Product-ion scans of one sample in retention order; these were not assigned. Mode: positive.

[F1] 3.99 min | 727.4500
Low (<10%) at m/z 683.1832,666.1343,507.1210,531.2778,528.2242,238.0296,595.1638,136.0778,420.2694,120.0790.
Mid (10-30%) at m/z 354.0519,489.0896,339.0372,177.0514,683.1302,266.0587,145.0276,331.0460,665.1310,648.1253,647.1282,177.0609,621.1384,645.1258,486.1125,410.2050,508.1021,381.1349,639.1583,401.1458,267.0605.
High (30-70%) at m/z 507.0931,372.0633,399.1480,464.1157.
Top (>70%) at m/z 463.1044.

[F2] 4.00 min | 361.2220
Mid (10-30%) at m/z 346.1268,344.2106,195.1053,317.1236,277.1144,166.0493,347.2233,323.1480,135.9572.
High (30-70%) at m/z 361.2177,303.1283,305.0797,317.1877,321.2057,321.1245,320.0355,303.1471,320.2039,162.0648,344.1936,282.1809,329.2690,343.0693,185.1332,327.2011,303.1064.
Top (>70%) at m/z 330.0690,279.1200.

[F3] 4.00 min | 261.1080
High (30-70%) at m/z 120.0782,221.0617,173.0585,206.0573,160.0751,168.0760,175.0684,223.0932,195.0906,119.0363,244.1925,231.1529,231.2398,95.0538,132.0797,218.1044,107.0478,161.0509,149.0476,244.0976,223.0651,232.0477,235.0767.
Top (>70%) at m/z 188.1411,233.1651.

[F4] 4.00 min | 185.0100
Low (<10%) at m/z 146.0323,118.0375.
Mid (10-30%) at m/z 158.0602,89.0396.
Top (>70%) at m/z 145.0282,117.0338.

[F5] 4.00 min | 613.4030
Mid (10-30%) at m/z 178.0619,410.2032,597.4378,543.4418,418.1283,200.1709,326.1189,403.1549,598.1682,184.1674,597.3062,598.4762,283.0534,181.0416,508.3928,560.4402,151.0448,578.4160,427.1481,456.3407,419.0851,284.1458,494.1262,147.0456,398.2318.
High (30-70%) at m/z 177.0562,102.0906,145.0248,216.1143,597.4690.
Top (>70%) at m/z 596.4457.

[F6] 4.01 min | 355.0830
Low (<10%) at m/z 313.0954,277.2206,322.1167,294.2723,259.2005,337.1197,229.1987,278.2176,308.0698,314.0316,161.0592,309.1110,339.1403,201.0585,280.1084,355.0779,146.0393,303.2170,254.8671,324.0000,105.0700,304.0644,327.0909,274.2095,276.0827,141.0917,164.8691,193.1348.
Mid (10-30%) at m/z 295.2452,276.2340,302.2077,179.0350.
High (30-70%) at m/z 339.0840,307.0585.
Top (>70%) at m/z 294.2418.

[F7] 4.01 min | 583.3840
Low (<10%) at m/z 566.4478,86.0974,185.0779,125.0020.
Top (>70%) at m/z 184.0740.

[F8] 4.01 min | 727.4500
Mid (10-30%) at m/z 355.0583,596.1056,399.1409,486.1109,380.2347,381.1304,136.0743,312.0836,328.0761,437.0712,253.0527,508.0970,343.2002,574.0950,684.1183,317.1436,295.0620,362.2363,304.0731,380.1411,354.0412,360.2075,145.0241,177.0761,344.2139,399.1590.
High (30-70%) at m/z 507.0998,354.0563,683.1469,665.1307,527.1594,372.0682,464.1134,489.0822.
Top (>70%) at m/z 463.1115,331.0785.

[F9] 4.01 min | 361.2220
Mid (10-30%) at m/z 342.0783,322.1220,322.0178,214.0882,343.0818,303.1608,361.2223,342.0170,120.0803,321.1375,135.0361,95.0904,346.1397,320.1352,327.0627,345.1314,97.0062,109.0677,197.0900.
High (30-70%) at m/z 343.1422.
Top (>70%) at m/z 303.1279.

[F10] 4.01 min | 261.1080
Mid (10-30%) at m/z 132.0832,234.1626,211.0427,125.0833,201.1284,179.0127,204.9903,237.0886,189.1507,121.0854,244.0237,220.0503,151.0376,235.0721.
High (30-70%) at m/z 120.0799,233.1617,228.9965,205.0904,216.1342,86.0963,219.0630.
Top (>70%) at m/z 188.1428,233.1733,261.1113.

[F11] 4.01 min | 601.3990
High (30-70%) at m/z 584.4528,530.0558,387.2033,251.0879,387.2340,287.1092,326.2365,484.3708,427.1011,545.2250,216.1233,349.2284,233.1613,393.0310,367.0619,242.1375,326.1046,399.0290,455.1154,583.4922,177.0522,201.0631,213.0754,381.0755,190.0366,282.0795,422.2525,413.0995,582.4831,190.0641,443.2549.
Top (>70%) at m/z 231.0814,323.1811,428.1130,466.9968,556.1570.

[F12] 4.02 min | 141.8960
Low (<10%) at m/z 128.0602,102.9549,104.0297,117.0774,127.0455,120.0225,100.9610,101.0305,104.0575,62.9261.
Mid (10-30%) at m/z 127.0563,115.0576,60.9885,103.0559,116.0603,117.0696.
High (30-70%) at m/z 103.9563.
Top (>70%) at m/z 102.0135.

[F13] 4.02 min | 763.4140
Low (<10%) at m/z 349.0912,592.2148,349.1558,269.0940,367.1654,601.2502,576.2555,592.2320,123.1202,324.1775,147.0469.
Mid (10-30%) at m/z 591.2258,575.2278,386.1825,441.2103.
High (30-70%) at m/z 323.1792.
Top (>70%) at m/z 385.1788.

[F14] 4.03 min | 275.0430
Low (<10%) at m/z 237.0675,152.0448,236.9772,81.0715,189.1293,201.1034,216.1020.
Mid (10-30%) at m/z 201.0488.
Top (>70%) at m/z 151.0390.

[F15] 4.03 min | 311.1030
Mid (10-30%) at m/z 269.1266,231.0364,268.1087,284.0971,255.1044,238.0059,269.1084,293.1286,236.0813,297.1088,293.1042,297.1278,296.2577,251.1300,228.0880,221.0581,283.0953,294.2459,265.1018,266.0478,294.0466,227.0852,295.0512,295.1104,277.0707,269.0919,295.0279.
High (30-70%) at m/z 311.1027,285.1139,181.0496,161.0600,253.0885,255.1177,227.0567.
Top (>70%) at m/z 249.1452.

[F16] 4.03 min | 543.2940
Mid (10-30%) at m/z 209.0627,348.0984,526.2696,109.1027,400.2460,460.1074.
High (30-70%) at m/z 145.0279,339.0216,315.0730,353.1585,97.1001,137.0665,439.1625,175.0367,230.1513,402.2046,299.1470,228.1276,506.1596,155.1062,528.1215,307.0974,501.1613,171.0949,316.2139,371.1728,339.0882,525.3002,355.1750,509.2332.
Top (>70%) at m/z 125.0982,227.1277,177.0542,525.2708,399.2388,171.1074.

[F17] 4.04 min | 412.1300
Low (<10%) at m/z 379.1210,271.2005,367.1329,145.0320,354.0558.
Mid (10-30%) at m/z 382.1368,380.1249,167.0727,241.0726,383.2028,367.2037,367.1684,385.1350,337.1609,393.1159,397.1250,191.0706,299.0978,330.0998,363.1262,125.0978,394.1358,353.1366,365.1857,157.1065,356.0744,230.0583,382.1535,393.1915,254.2091.
Top (>70%) at m/z 381.1357.

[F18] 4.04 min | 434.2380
Low (<10%) at m/z 134.0698,419.0647,336.1415,274.1675,365.0892,178.0904,272.1493,263.0302,393.2931,260.1635,395.1952.
Mid (10-30%) at m/z 133.0657,123.1186,235.1524,377.2017,263.1374.
High (30-70%) at m/z 177.0906.
Top (>70%) at m/z 234.1486.

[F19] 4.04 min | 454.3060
Low (<10%) at m/z 399.1098,210.0314,422.1434,238.0286,298.0479,257.0517,256.0499,202.1779,239.0347,368.0192,414.2748,206.0248,401.1999,314.2112,184.1687,411.1452,398.1316,436.3119,436.1670,189.0572,355.2276,380.2247,413.1013,426.1077,214.1450.
Mid (10-30%) at m/z 440.1511.
High (30-70%) at m/z 354.2248.
Top (>70%) at m/z 454.3120.

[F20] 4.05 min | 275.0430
Low (<10%) at m/z 233.0660,214.0312,219.0608,155.9070,239.1784,259.0266.
Mid (10-30%) at m/z 257.1902,213.0392,237.0716,235.0198,133.1050,187.9915,246.0767,237.0503,236.0417,232.0774,232.0952,234.0469,147.1191,107.0869,214.0929,213.0239,237.9810,230.0401,217.0467,242.0211,249.0950.
High (30-70%) at m/z 151.0394.
Top (>70%) at m/z 201.0462.

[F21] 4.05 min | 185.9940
Low (<10%) at m/z 133.0656,117.0324,143.0485,171.0458,145.0266,147.0426,119.0514,161.0602,115.0565,105.0711,158.0556.
Mid (10-30%) at m/z 140.0506,168.0650.
Top (>70%) at m/z 167.0613.

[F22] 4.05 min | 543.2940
Mid (10-30%) at m/z 478.1172,202.0606,331.1636,335.1591,103.0579,175.0394,307.1303.
High (30-70%) at m/z 377.1588,441.1597,505.2196,497.1523,227.1284,347.0774,127.0396,285.1394,171.1028,207.0906,526.3082,281.1246,306.0749,516.0255,145.0280,287.1039,471.2101,463.2908,526.2413,393.2746,170.1588,123.0936,217.1602.
Top (>70%) at m/z 349.1387,177.0547,465.0626.

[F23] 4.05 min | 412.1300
Low (<10%) at m/z 369.2000,301.0753,169.1012,271.2022,301.2011,380.1204.
Mid (10-30%) at m/z 365.1883,379.1171,365.2118,245.0984,370.1782,366.0623,394.1810,257.0509,331.1713,379.1014,397.1683,375.1792,125.0972,136.0797,284.9997,383.0422,383.1941,369.1667,156.1001.
High (30-70%) at m/z 267.1001,293.0853,349.1967,397.1226,394.1126.
Top (>70%) at m/z 393.1175.

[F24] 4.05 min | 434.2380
Low (<10%) at m/z 204.1021,336.1531,131.0924,120.0849,395.0072,181.0846,417.1023,258.9203,416.1566,355.2393,264.1455,372.2250,393.2950,418.1457,382.0893,417.0857,419.0616,415.1737,389.0783,290.0938,418.1661,234.1489,133.0638,378.1368.
Mid (10-30%) at m/z 351.0145,378.2132,397.1357,215.0870.
High (30-70%) at m/z 263.1394.
Top (>70%) at m/z 377.2073.

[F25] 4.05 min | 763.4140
Mid (10-30%) at m/z 196.1441,109.0315,588.2533,485.0672,345.1848,293.0874,601.3082,747.1832,201.0582,386.1819,310.1207,439.1231,431.1187,177.0507,516.1763,388.1267,461.1017,510.2240,374.0360,601.2034,122.0713,320.1060,531.9705,323.1767,234.0790,556.2656,321.1081,685.1490,545.0886,630.1179,702.1769,215.0735,237.1071.
High (30-70%) at m/z 531.1348,189.0532.
Top (>70%) at m/z 385.1776.

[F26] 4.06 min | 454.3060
Mid (10-30%) at m/z 226.7866,427.0916,438.1270,399.1268,395.1967,419.2264,440.1440,229.2065,341.1653,437.3039,413.2696,399.1079,393.2382,414.0789.
High (30-70%) at m/z 417.3262,179.0692,354.2285,336.2174,396.1536,307.0673,413.1049,243.0349,367.0788,102.0898.
Top (>70%) at m/z 280.1545.

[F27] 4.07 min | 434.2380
Mid (10-30%) at m/z 270.0671,191.0403,378.2137,373.0366,395.0122,394.1258.
High (30-70%) at m/z 234.1398,144.0888,377.1258,377.2006,263.1455,271.2372,151.0748,206.0510,347.0273,221.0689,417.2543,417.2029,356.0038,417.0708,393.2959,352.0273,335.0948,417.1582,419.1895,417.1777,121.0642,361.0162,322.1232.
Top (>70%) at m/z 351.0187,395.0588,395.1237,434.2442,335.9963,305.9926.

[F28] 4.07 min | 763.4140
Mid (10-30%) at m/z 284.2617,467.1219,704.4610,406.1003,718.1904,175.1444,183.0161,323.1837,338.1024,449.0292,363.1496,561.6854,614.3948.
High (30-70%) at m/z 556.2347,572.0199,190.0610,240.0691,457.1257,265.1203,366.1903,711.3622,385.1524,192.0702,211.1430,417.0344,281.0637,336.0701,466.0190,729.4167,177.0548,536.7480,593.0707,146.0562,473.1021.
Top (>70%) at m/z 359.2151,207.0508.

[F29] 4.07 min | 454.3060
Mid (10-30%) at m/z 211.0407,393.2753,372.9836,412.1903,156.1411,337.1749,440.3011,437.2455,280.1530,410.0697,401.1732,159.9787,267.1671,359.0887,263.0823,384.2041,238.1436,315.1443,137.0610,436.1769.
High (30-70%) at m/z 123.1224,413.2684,438.1414,315.1623,439.2379,395.1200,297.1412,99.0415.
Top (>70%) at m/z 86.0927.

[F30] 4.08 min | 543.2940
Mid (10-30%) at m/z 144.0738,337.0056,432.2548,526.4345,510.2974,383.1389,204.1493,468.0826.
High (30-70%) at m/z 299.1474,480.3099,177.0536,508.1075,527.0909,503.0230,198.1495,373.1022,526.4620,203.0723,455.9982,482.2859,306.9992,345.1120,319.0399,81.0687,354.1885,391.2783.
Top (>70%) at m/z 351.1717,401.2076,529.1845.

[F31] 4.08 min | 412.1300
Mid (10-30%) at m/z 151.0405,171.1045,337.0756,381.1963,125.0980,374.0089,370.1917,394.2589,317.3153,412.1269,338.0834,160.0938,371.2003,374.0288,333.1081,227.1236,97.1037,309.0767,370.0680,315.1591,319.0650,186.0546,325.0591,337.0561,380.0420,155.0613.
Top (>70%) at m/z 373.0140,352.0434.

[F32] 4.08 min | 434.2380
Mid (10-30%) at m/z 153.0000.
High (30-70%) at m/z 335.9980,394.1830,417.1010,334.1676,396.9828,355.9592,379.1228,343.0842,369.1216,394.9982,308.1451,359.1396,373.0394,341.0874,354.0866,349.0803,354.9520,342.1767,121.0297,263.1449,429.2509,419.0678,417.1521,395.0999,352.9910.
Top (>70%) at m/z 434.2426,393.3083,377.2126.

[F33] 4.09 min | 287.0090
High (30-70%) at m/z 272.2068.
Top (>70%) at m/z 136.0615.

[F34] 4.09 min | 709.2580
Low (<10%) at m/z 331.0893,649.1750,546.2044,405.1057,343.0757,199.0401,423.1234,650.2283.
Mid (10-30%) at m/z 329.0836,422.1158,404.0990,177.0582.
Top (>70%) at m/z 421.1115,403.0982.

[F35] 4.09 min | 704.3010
Low (<10%) at m/z 117.0351,146.0317,127.0392.
Mid (10-30%) at m/z 178.0582.
High (30-70%) at m/z 145.0293.
Top (>70%) at m/z 177.0549.

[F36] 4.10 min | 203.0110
Mid (10-30%) at m/z 187.0373,143.0508,178.0675,188.0541,147.0479,164.0050,190.0628,129.0736,115.0536,144.0598,160.0474,146.0370,145.0286,117.0302.
High (30-70%) at m/z 119.0848,159.0813,175.0722,164.0710,161.0901,175.0347,203.0094,188.0383,176.0447,148.0728,160.0565.
Top (>70%) at m/z 171.0442,141.9706.

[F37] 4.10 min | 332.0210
Low (<10%) at m/z 295.0389.
Mid (10-30%) at m/z 201.0953.
Top (>70%) at m/z 200.0929.

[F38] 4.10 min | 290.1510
Low (<10%) at m/z 209.0917,251.0866,290.1553,79.0590,163.1136,161.0945,105.0702,247.2057,275.2035,211.1089,157.1033,248.0846,271.1780,119.0866,230.0257,251.0457,253.0670,275.0991,249.0636,145.1128,249.0314,209.0468,222.0685,145.1030.
Mid (10-30%) at m/z 272.2018,211.0596,135.0820,95.0876,229.1333.
High (30-70%) at m/z 273.1860,274.2134.
Top (>70%) at m/z 136.0635.

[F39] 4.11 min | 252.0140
High (30-70%) at m/z 213.0766,225.0948,156.9607,212.1086,211.0154,237.1038,237.0658,237.9684,181.0797,226.1038,192.9716,212.0602,210.0578,215.0847.
Top (>70%) at m/z 216.0926,211.0006,193.0578,211.0570,213.0370,181.1036,209.0916,213.1262,170.9979,213.1381,191.1507.

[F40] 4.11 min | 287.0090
Mid (10-30%) at m/z 206.9729,269.2279,69.0719,173.0941,226.9211,248.0891,188.9088,149.0458,229.1600,117.0648,246.0147,183.0734,269.1532,222.1053,246.1715,217.1614,98.0707,147.0807,271.0505,172.1188,149.0954,133.9210,271.1722.
High (30-70%) at m/z 268.9767,272.2009.
Top (>70%) at m/z 136.0562,136.0675.

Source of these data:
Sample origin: Lecanicillium psalliotae
Instrument: Xevo TQ MS
Strain: H35
Medium: oats
Title: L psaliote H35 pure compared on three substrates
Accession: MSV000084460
